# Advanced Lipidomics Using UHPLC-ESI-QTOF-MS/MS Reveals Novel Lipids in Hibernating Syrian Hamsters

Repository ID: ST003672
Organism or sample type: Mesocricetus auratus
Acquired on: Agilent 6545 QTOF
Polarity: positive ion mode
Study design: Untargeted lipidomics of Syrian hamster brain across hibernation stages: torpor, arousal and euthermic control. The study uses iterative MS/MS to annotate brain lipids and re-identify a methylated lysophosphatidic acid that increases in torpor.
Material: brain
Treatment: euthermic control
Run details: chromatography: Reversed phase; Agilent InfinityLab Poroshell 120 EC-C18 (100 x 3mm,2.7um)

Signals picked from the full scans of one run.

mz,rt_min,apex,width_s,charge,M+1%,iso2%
199.188,12.44,7.8e2,8,-,-,-
399.356,12.44,7.8e2,6,-,-,-
1116.867,12.46,6.8e3,5,1,78,33
1129.315,12.46,4.8e3,4,1,93,65
689.547,12.46,4.6e3,4,1,48,-
1058.814,12.46,4.3e3,5,1,76,26
1128.315,12.46,4.1e3,4,-,-,-
1074.855,12.46,2.7e3,12,1,67,-
647.557,12.46,2.5e3,4,-,-,-
633.581,12.46,2.0e3,6,-,-,-
384.362,12.46,1.9e3,49,-,-,-
694.637,12.46,1.7e3,5,-,-,-
1080.797,12.46,1.5e3,4,-,-,-
709.645,12.46,1.5e3,4,-,-,-
839.724,12.46,1.4e3,7,-,-,-
621.628,12.46,1.2e3,16,-,-,-
711.627,12.46,9.6e2,21,-,-,-
841.722,12.46,9.2e2,9,-,-,-
430.292,12.46,8.4e2,55,-,-,-
998.825,12.48,3.9e3,4,1,62,28
858.695,12.48,3.3e3,7,1,64,-
940.773,12.48,2.2e3,4,-,-,-
692.702,12.48,2.1e3,4,-,-,-
1016.802,12.48,2.0e3,5,1,72,-
696.695,12.48,1.8e3,4,-,-,-
916.748,12.48,1.2e3,4,-,-,-
659.595,12.48,1.1e3,5,-,-,-
841.689,12.48,1.1e3,14,-,-,-
825.726,12.48,1.1e3,22,-,-,-
813.692,12.48,1.1e3,12,-,-,-
812.703,12.48,8.8e2,13,-,-,-
325.227,12.48,8.2e2,59,-,-,-
1024.841,12.49,5.7e3,4,1,68,-
992.804,12.49,3.6e3,5,1,63,-
966.789,12.49,2.7e3,4,1,63,-
666.686,12.49,2.7e3,4,-,-,-
734.714,12.49,2.6e3,4,-,-,-
763.641,12.49,1.3e3,5,-,-,-
746.564,12.49,1.2e3,22,-,-,-
580.576,12.49,9.0e2,22,-,-,-
869.751,12.49,9.0e2,9,-,-,-
923.801,12.49,8.2e2,12,-,-,-
637.624,12.51,6.8e3,25,1,55,-
849.678,12.51,2.6e3,4,-,-,-
672.626,12.51,2.6e3,3,-,-,-
657.581,12.51,2.5e3,7,1,43,-
650.645,12.51,2.1e3,4,-,-,-
771.641,12.51,1.8e3,6,1,49,-
631.563,12.51,1.7e3,6,-,-,-
740.724,12.51,1.6e3,6,-,-,-
800.655,12.51,1.4e3,7,1,70,-
788.616,12.51,1.1e3,59,-,-,-
653.634,12.51,1.1e3,20,-,-,-
398.232,12.51,1.0e3,336,-,-,-
605.548,12.51,9.7e2,5,-,-,-
693.651,12.51,9.2e2,11,-,-,-
190.126,12.51,9.1e2,229,-,-,-
635.603,12.51,8.8e2,9,-,-,-
682.673,12.51,8.7e2,15,-,-,-
669.616,12.53,7.0e3,7,1,50,-
937.739,12.53,5.2e3,5,1,63,35
725.641,12.53,3.2e3,13,1,54,-
633.542,12.53,2.6e3,9,1,46,-
628.588,12.53,2.6e3,9,1,54,-
439.414,12.53,2.1e3,5,-,-,-
853.743,12.53,1.9e3,22,1,45,-
1109.374,12.53,1.9e3,6,1,95,92
838.735,12.53,1.8e3,31,-,-,-
649.516,12.53,1.3e3,10,-,-,-
1068.347,12.53,1.2e3,5,1,97,95
627.602,12.53,1.0e3,4,-,-,-
611.565,12.53,8.2e2,8,-,-,-
1092.867,12.54,7.0e3,5,1,63,28
830.698,12.54,3.6e3,8,1,68,-
1034.814,12.54,3.3e3,5,1,69,-
856.711,12.54,2.9e3,11,1,56,-
1056.799,12.54,1.0e3,4,-,-,-
465.387,12.54,9.2e2,16,-,-,-
732.617,12.56,4.8e3,4,1,53,-
753.546,12.56,1.7e3,7,-,-,-
684.615,12.56,1.7e3,8,-,-,-
739.636,12.56,1.5e3,4,-,-,-
738.572,12.56,1.5e3,4,-,-,-
1473.973,12.56,1.2e3,4,-,-,-
355.368,12.56,8.4e2,16,-,-,-
680.663,12.56,8.1e2,6,-,-,-
1042.851,12.58,6.5e3,4,1,71,-
1068.866,12.58,4.0e3,4,1,61,-
984.798,12.58,2.5e3,4,-,-,-
1010.815,12.58,1.6e3,4,1,78,-
625.518,12.58,1.2e3,6,-,-,-
1451.990,12.58,1.2e3,5,-,-,-
395.356,12.58,1.1e3,258,-,-,-
732.547,12.58,9.9e2,166,-,-,-
1202.333,12.59,4.0e3,5,1,108,107
865.761,12.59,3.2e3,26,1,69,52
1100.873,12.59,2.5e3,4,-,-,-
852.748,12.59,2.4e3,26,-,-,-
898.727,12.59,2.2e3,7,1,58,-
985.767,12.59,1.5e3,15,-,-,-
